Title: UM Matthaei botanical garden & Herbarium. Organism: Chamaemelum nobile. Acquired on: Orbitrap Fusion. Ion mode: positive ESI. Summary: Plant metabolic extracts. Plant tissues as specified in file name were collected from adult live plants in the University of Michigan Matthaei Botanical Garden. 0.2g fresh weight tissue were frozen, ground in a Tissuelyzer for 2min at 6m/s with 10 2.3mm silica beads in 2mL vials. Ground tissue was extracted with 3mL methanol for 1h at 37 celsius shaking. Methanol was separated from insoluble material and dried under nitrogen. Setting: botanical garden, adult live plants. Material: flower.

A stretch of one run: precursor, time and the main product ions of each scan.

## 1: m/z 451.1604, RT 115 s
strong (>30%): 184.0634
medium (5-30%): 268.1033 136.0615 104.1072

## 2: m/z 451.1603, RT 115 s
strong (>30%): 184.0634
medium (5-30%): 268.1030 136.0614 104.1070
weak (<5%): 126.0663 319.1511 330.8511 206.0180 71.9025

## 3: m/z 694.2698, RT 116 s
strong (>30%): 306.1329
medium (5-30%): 532.2166 191.0699 116.0706
weak (<5%): 694.2673

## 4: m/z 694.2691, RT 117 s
strong (>30%): 306.1329
medium (5-30%): 532.2162 191.0699
weak (<5%): 116.0707

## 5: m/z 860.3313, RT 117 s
strong (>30%): 276.1224
medium (5-30%): 306.1327 698.2809 335.4085 650.2540 860.3381 406.7288 615.1235 82.9135
weak (<5%): 271.8348 667.5828 167.1309 306.1630

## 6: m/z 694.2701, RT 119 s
strong (>30%): 306.1328
medium (5-30%): 532.2178 191.0695 335.3624 335.3201 424.1784
weak (<5%): 271.7741 424.1296 670.5856 591.9774 350.3202 533.3151 320.7845 431.0161 471.0572 52.0248

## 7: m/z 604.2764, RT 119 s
strong (>30%): 246.1483 604.2761
medium (5-30%): 424.1757 335.4012 246.1736
weak (<5%): 262.9981 82.9285 252.2832 82.9241 289.0201 171.1214 108.9827

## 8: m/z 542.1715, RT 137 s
strong (>30%): 174.0383 290.0853
medium (5-30%): 159.0276 275.0753
weak (<5%): 238.9744

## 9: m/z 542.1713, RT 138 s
strong (>30%): 290.0853 174.0384
medium (5-30%): 159.0274 275.0748
weak (<5%): 275.1053

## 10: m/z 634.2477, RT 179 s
strong (>30%): 276.1224 472.1963
medium (5-30%): 634.2462 335.3764
weak (<5%): 424.2027 161.0588 116.0707

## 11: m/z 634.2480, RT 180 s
strong (>30%): 276.1225 472.1956
medium (5-30%): 634.2470
weak (<5%): 335.4068 161.0596 472.1272 116.0705 335.3653

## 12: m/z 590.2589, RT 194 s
strong (>30%): 232.1328 590.2585
medium (5-30%): 335.3862
weak (<5%): 263.9804 170.9493 335.3500 478.3767 97.0689 224.2526 82.9137 136.0219 61.0386

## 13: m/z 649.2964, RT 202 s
strong (>30%): 188.0704 205.0971
medium (5-30%): 335.3763 335.3365 271.8117 424.1527 549.5416 82.9076 227.9055 236.9389 101.0360 189.2282

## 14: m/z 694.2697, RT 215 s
strong (>30%): 306.1329
medium (5-30%): 335.3538 532.2159 191.0697 335.3167 150.0760 448.2457 238.7334 207.9349
weak (<5%): 55.0642

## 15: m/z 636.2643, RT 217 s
strong (>30%): 278.1381
medium (5-30%): 474.2119 636.2626 232.1331 161.0589
weak (<5%): 277.1296

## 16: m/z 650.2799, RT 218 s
strong (>30%): 262.1433 292.1536
medium (5-30%): 650.2819 488.2278 335.3441 335.3083 161.0592 246.1480 291.1465
weak (<5%): 133.0457 152.9656

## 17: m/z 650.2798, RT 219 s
strong (>30%): 292.1538
medium (5-30%): 488.2257 262.1429 650.2780 335.3563 161.0598 246.1484 335.3159
weak (<5%): 424.1733 335.4153 424.1184 455.3172 271.7688 82.9168 528.6470 132.1028

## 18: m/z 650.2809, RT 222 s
strong (>30%): 292.1534
medium (5-30%): 488.2330 650.2757 246.1477 335.3211 161.0592
weak (<5%): 291.1457 543.1175 335.2836 234.0686 335.3782 82.9250 441.3871 504.3060 316.0616 371.6774 86.0967

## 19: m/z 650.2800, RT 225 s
strong (>30%): 292.1536
medium (5-30%): 488.2256 650.2776 161.0594 335.2728 246.1482
weak (<5%): 291.1479 335.2350 86.0968 132.1010 312.3496 241.8240 277.1281 290.1375 106.1435 145.9257 82.9119 75.0256

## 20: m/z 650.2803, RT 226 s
strong (>30%): 292.1535
medium (5-30%): 488.2258 161.0597 650.2780 246.1480 291.1460
weak (<5%): 335.3190 335.3546 424.1184 82.9139 458.7998 335.3787 458.7177 360.3213

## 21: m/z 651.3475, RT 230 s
strong (>30%): 217.0968 144.0806
medium (5-30%): 292.1539 293.1573 237.1850 219.1756 143.1066
weak (<5%): 335.3177 489.2309 161.0603 550.9001 246.1447 551.2899 179.1871 84.0348 220.8601 82.9058 428.9532

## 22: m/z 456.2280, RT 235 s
strong (>30%): 456.2275
medium (5-30%): 277.0887 294.1149 187.0572
weak (<5%): 205.0678 161.0416 175.0571 290.0900 203.0521 143.0852 242.1488 276.1662 85.0290 274.0393 126.8754

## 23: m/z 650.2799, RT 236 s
strong (>30%): 292.1535
medium (5-30%): 488.2288 650.2759 246.1479 161.0593
weak (<5%): 291.1462 335.3579 335.3243

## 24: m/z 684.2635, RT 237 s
strong (>30%): 326.1380
medium (5-30%): 522.2101 161.0594 684.2647 280.1328 335.3423
weak (<5%): 326.0990 335.3068 325.1296 120.0807 359.0289 166.0856 228.7489 624.2843 467.7564 82.9091 59.9052 247.1415 88.0049

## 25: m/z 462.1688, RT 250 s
strong (>30%): 185.0978 418.1787
medium (5-30%): 186.1055 127.0323
weak (<5%): 359.1031 335.3218 400.1727 247.1320 335.3558 323.0836 341.0941 261.1280 304.1494 60.0813 126.0244 400.2222 82.9081 135.9794 202.0557

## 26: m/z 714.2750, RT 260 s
strong (>30%): 356.1485 191.0699
medium (5-30%): 355.1404 354.1334 335.3317
weak (<5%): 714.2748 335.3674 166.0860 552.2196 526.9541 120.0812 571.5950 186.9721 213.9911 82.9020 103.0153 357.3474 142.8462 109.9461 51.9184

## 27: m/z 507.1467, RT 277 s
strong (>30%): 507.1442 463.1560 287.0375
medium (5-30%): 289.0529 243.0477 243.0978 421.1439 245.0623 317.0639 259.0930
weak (<5%): 291.0548 137.0592 335.3602 287.0103 163.0382 233.1629 82.9114 154.0085 127.0324 51.8973

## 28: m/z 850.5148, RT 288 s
strong (>30%): 219.1740 237.1845 399.2399 201.1638
medium (5-30%): 143.1066 125.0956 127.1115 305.1589 746.1368 145.1007 371.3747 340.0062 492.5782 404.8245 453.4851 283.8658 191.1783
weak (<5%): 133.1005

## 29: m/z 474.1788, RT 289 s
strong (>30%): 277.0889 295.0991 187.0575 205.0681 213.0735 177.0542 267.0670
medium (5-30%): 188.0651 358.2200 231.0833 172.0880 259.0784 85.0288 161.0415 249.0944 251.0731 165.0358 249.0573 145.0493 241.0665 185.0418 335.3707

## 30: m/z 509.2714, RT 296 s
strong (>30%): 347.0744 509.2697
medium (5-30%): 273.0577
weak (<5%): 167.0698 185.0415 109.0492 233.0804

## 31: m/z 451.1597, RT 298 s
strong (>30%): 73.0289 185.0957 109.0286 257.1169 85.0288 311.1267 171.0799 239.1064 241.0857 127.0388 173.0958 145.0647
medium (5-30%): 55.0185 245.1168 203.1056 197.0957 227.1056 213.0906 143.0849 199.0752 187.0753 223.0759

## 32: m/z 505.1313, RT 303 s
strong (>30%): 505.1300 461.1410
medium (5-30%): 419.1286 257.0775 188.0697 239.0668
weak (<5%): 335.4049 363.1037 335.3717 318.1345 177.0538 225.1823 89.1076 169.0471

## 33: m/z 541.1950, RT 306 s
strong (>30%): 455.1934 437.1837 497.2019
medium (5-30%): 293.1425 335.1535 219.0174 237.0267 311.1531
weak (<5%): 377.1631 317.1427 347.1530 389.1619 293.1714 225.1095 523.2147 91.9625 275.1311

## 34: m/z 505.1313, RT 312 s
strong (>30%): 505.1289 289.0521 461.1394
medium (5-30%): 239.0673 257.0776 245.0635
weak (<5%): 221.1514 423.9229 180.1874 82.9941 52.0540 51.8961

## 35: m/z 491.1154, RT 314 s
strong (>30%): 447.1171 327.1047 371.0942
medium (5-30%): 405.1098 289.0521 447.1733 287.0377 225.0520 285.0939 243.0618
weak (<5%): 227.0517 245.0623 243.0998 271.0417 405.1601 161.1307 83.8775 227.2153 351.0131

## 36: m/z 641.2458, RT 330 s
strong (>30%): 137.0456
medium (5-30%): 461.1810 167.0851 152.0619 165.0695 321.1343
weak (<5%): 97.0651 417.1926 303.1241 275.1754 495.2966

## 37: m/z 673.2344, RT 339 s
strong (>30%): 137.0456
medium (5-30%): 421.1346 439.1455 97.0651 127.0389 217.0853
weak (<5%): 241.1063 295.1034 457.1558 353.1230 235.0958 115.0754 97.0287

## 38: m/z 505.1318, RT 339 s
strong (>30%): 505.1304 371.0940
medium (5-30%): 461.1397 401.1188 327.1030 239.0672
weak (<5%): 271.0422 257.0779 419.1260 267.0831 285.0701 335.3913 137.0586 102.9871 227.0502 216.0755 358.2983 224.1031 95.0856

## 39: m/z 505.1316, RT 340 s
strong (>30%): 505.1289 371.0940
medium (5-30%): 461.1377 327.1055 239.0668 401.1165
weak (<5%): 419.1283 271.0407 257.0240 267.0822 352.4185 127.0004 492.2063 407.9153 285.0715 342.0259 250.9047 54.0777 126.9006

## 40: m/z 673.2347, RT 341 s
strong (>30%): 137.0456
medium (5-30%): 439.1452 421.1345 127.0390 97.0651 217.0857
weak (<5%): 97.0287 241.1059 353.1217 371.1360

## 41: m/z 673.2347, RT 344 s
strong (>30%): 137.0456 421.1346
medium (5-30%): 127.0388 97.0651 439.1463 217.0853
weak (<5%): 295.1032 241.1068 377.1451 539.1974 245.0656 97.0288 457.1565 55.0184

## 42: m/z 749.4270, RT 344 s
strong (>30%): 603.3884 749.4255 624.3052 464.2539 204.1016 318.2173
medium (5-30%): 147.0436 275.1731 98.0967 273.1583 421.2125 585.3781 304.2017 674.0210 420.2383 275.1476 304.6904
weak (<5%): 207.0620 72.9732

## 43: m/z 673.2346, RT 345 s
strong (>30%): 137.0456 421.1348
medium (5-30%): 439.1449 127.0389 97.0651
weak (<5%): 217.0854 241.1061 295.1038 115.0754 457.1562 97.0287 539.1987 259.1173

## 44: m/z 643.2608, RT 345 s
strong (>30%): 137.0456
medium (5-30%): 421.1346 97.0650 439.1458 127.0389
weak (<5%): 259.1180 241.1064 115.0754 337.1143 97.0288

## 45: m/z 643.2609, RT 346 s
strong (>30%): 137.0456
medium (5-30%): 421.1341 439.1444 97.0649 127.0387
weak (<5%): 241.1066 295.1029 337.1136 259.1161 115.0753

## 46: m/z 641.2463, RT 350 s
strong (>30%): 137.0456
medium (5-30%): 495.2966 461.1813 275.1748 152.0613 204.1011 622.5769 131.8602
weak (<5%): 215.1965 245.1993 172.0895 59.9600

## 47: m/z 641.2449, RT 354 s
strong (>30%): 137.0456
medium (5-30%): 495.2960 204.1017 275.1751 461.1810 97.0650
weak (<5%): 475.6764 541.4017 612.7440 526.4162 139.1771 167.0857 151.1901 141.0699 56.0819

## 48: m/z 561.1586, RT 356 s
strong (>30%): 473.1774 561.1547 271.0602 517.1668 431.1672
medium (5-30%): 269.1137 313.1034 413.1549 475.1552
weak (<5%): 473.2447 289.0517 227.1032 227.0526 455.1674 223.0420 509.7358 347.9145 191.0715 100.9824 172.9873 194.1426 105.1419

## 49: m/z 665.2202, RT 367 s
strong (>30%): 440.1431 665.2190
medium (5-30%): 401.1179 474.6571 553.7270
weak (<5%): 180.8497 239.2450

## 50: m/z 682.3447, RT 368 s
strong (>30%): 550.3017 566.2957
medium (5-30%): 682.3439
weak (<5%): 550.2159 152.0566 185.2122 578.6063 82.9048 361.7777 610.1387 516.9706 99.0793 119.9281

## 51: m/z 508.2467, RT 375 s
strong (>30%): 86.0968
medium (5-30%): 227.0829 508.2441 173.0954
weak (<5%): 69.0705

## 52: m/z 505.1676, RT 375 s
strong (>30%): 505.1633 461.1737
medium (5-30%): 257.1143 245.0628 289.0525 419.1643
weak (<5%): 227.0518 271.0409 257.1422 461.1145 185.0403 443.1658 257.0890 229.0311 123.0435 185.0943 141.0541

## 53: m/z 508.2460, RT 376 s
strong (>30%): 86.0968 227.0827
medium (5-30%): 508.2451 173.0959
weak (<5%): 132.1018 464.1606 359.1404 227.1045 420.1715

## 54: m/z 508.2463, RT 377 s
strong (>30%): 86.0968 227.0825
medium (5-30%): 508.2452
weak (<5%): 135.0806 359.1399 173.0957 280.1592 437.2229 132.1017 92.1111 136.9613 345.9045 128.0505

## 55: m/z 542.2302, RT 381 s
strong (>30%): 120.0808
medium (5-30%): 227.0829 542.2300
weak (<5%): 173.0958 359.1413

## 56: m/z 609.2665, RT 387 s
strong (>30%): 361.1247
medium (5-30%): 285.1095 288.7618 424.3125 351.3645 304.9827 459.3408
weak (<5%): 140.0550 87.0157 74.9313 82.9167 69.9984

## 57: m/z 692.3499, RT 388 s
strong (>30%): 152.0564
medium (5-30%): 472.1664 436.1454 454.1573 97.0650
weak (<5%): 674.3345 259.1162 241.1069 127.0381 429.4019 109.1009 651.9688 261.0582 310.1129 306.1472

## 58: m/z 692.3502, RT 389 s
strong (>30%): 152.0564
medium (5-30%): 454.1563 472.1678 82.9122 97.0651 302.8461 171.1790 354.3293

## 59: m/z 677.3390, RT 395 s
strong (>30%): 137.0456 421.1343 439.1452
medium (5-30%): 457.1543 127.0390 97.0654 295.1039 245.0666
weak (<5%): 659.3257 377.1453 109.1013 259.1182 147.1168 203.1805 241.1081 97.0286 337.1159 403.1217 233.1023 673.9077

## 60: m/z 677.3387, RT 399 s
strong (>30%): 137.0456
medium (5-30%): 421.1344 439.1454 457.1558 97.0651 127.0390 241.1067
weak (<5%): 259.1167 97.0286 115.0754 659.3326 203.1790 109.1013 295.1029

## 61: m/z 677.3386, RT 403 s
strong (>30%): 137.0456
medium (5-30%): 439.1454 421.1346 457.1566 97.0650
weak (<5%): 127.0388 241.1068 203.1799 115.0755 259.1176 95.0858 109.1011 119.0859

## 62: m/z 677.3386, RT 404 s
strong (>30%): 137.0456
medium (5-30%): 439.1452 421.1346 457.1557 97.0649 127.0389
weak (<5%): 259.1165 295.1025 241.1069 203.1795 119.0853 97.0287 337.1131 115.0755

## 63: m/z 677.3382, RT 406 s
strong (>30%): 137.0456
medium (5-30%): 439.1459 421.1350 97.0649 127.0388 457.1554
weak (<5%): 241.1065 259.1167 115.0754 97.0287 147.1164 203.1777
